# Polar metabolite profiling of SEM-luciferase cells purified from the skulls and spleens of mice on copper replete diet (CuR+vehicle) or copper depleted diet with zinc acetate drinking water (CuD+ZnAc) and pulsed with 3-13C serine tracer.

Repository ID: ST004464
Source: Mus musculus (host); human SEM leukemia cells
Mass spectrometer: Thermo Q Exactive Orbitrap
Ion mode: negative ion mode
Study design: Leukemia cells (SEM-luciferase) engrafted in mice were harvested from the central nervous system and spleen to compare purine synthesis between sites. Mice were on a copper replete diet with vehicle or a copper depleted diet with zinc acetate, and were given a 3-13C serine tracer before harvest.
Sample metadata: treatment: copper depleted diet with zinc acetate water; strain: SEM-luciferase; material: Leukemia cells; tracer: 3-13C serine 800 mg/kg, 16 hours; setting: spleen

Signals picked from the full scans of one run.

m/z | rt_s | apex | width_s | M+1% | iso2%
107.992 | 164 | 1.9e7 | 6 | - | -
147.020 | 164 | 1.2e7 | 43 | - | -
106.041 | 165 | 5.7e6 | 5 | - | -
260.923 | 165 | 4.1e6 | 23 | - | -
107.037 | 165 | 3.7e6 | 3 | - | -
458.910 | 167 | 5.1e7 | 20 | 18 | 17
82.996 | 167 | 1.2e7 | 7 | - | -
152.972 | 167 | 8.1e6 | 21 | 8 | -
151.964 | 167 | 4.5e6 | 18 | - | -
365.976 | 170 | 3.4e7 | 17 | 13 | 9
167.989 | 170 | 3.9e6 | 28 | - | -
144.959 | 170 | 3.5e6 | 20 | - | -
426.938 | 171 | 5.3e8 | 20 | 16 | 11
292.965 | 171 | 3.8e7 | 21 | - | -
338.958 | 171 | 2.6e7 | 20 | 13 | 13
136.004 | 171 | 2.4e7 | 8 | 9 | -
382.949 | 171 | 1.8e7 | 22 | 21 | 14
381.971 | 171 | 1.3e7 | 18 | 16 | -
378.989 | 171 | 1.0e7 | 17 | 14 | 6
200.956 | 171 | 6.1e6 | 20 | - | -
126.968 | 172 | 4.3e7 | 15 | 8 | 10
274.985 | 172 | 1.4e7 | 16 | - | -
289.954 | 172 | 1.3e7 | 21 | 14 | -
291.957 | 172 | 8.1e6 | 21 | - | -
294.961 | 172 | 5.4e6 | 21 | 11 | -
141.956 | 172 | 4.4e6 | 23 | - | -
261.959 | 172 | 4.3e6 | 16 | - | -
184.961 | 173 | 1.7e8 | 22 | 6 | 9
228.951 | 173 | 7.7e7 | 22 | 5 | 9
142.963 | 173 | 4.3e7 | 18 | 6 | -
123.009 | 173 | 3.0e7 | 22 | 7 | -
170.958 | 173 | 1.9e7 | 22 | - | -
153.007 | 173 | 9.9e6 | 18 | - | -
153.993 | 173 | 8.3e6 | 11 | - | -
212.965 | 173 | 5.9e6 | 13 | - | -
92.014 | 173 | 5.2e6 | 20 | - | -
108.975 | 173 | 4.4e6 | 38 | - | -
411.965 | 173 | 4.1e6 | 18 | - | -
154.963 | 174 | 1.1e8 | 23 | 7 | 10
107.992 | 174 | 2.9e7 | 49 | - | -
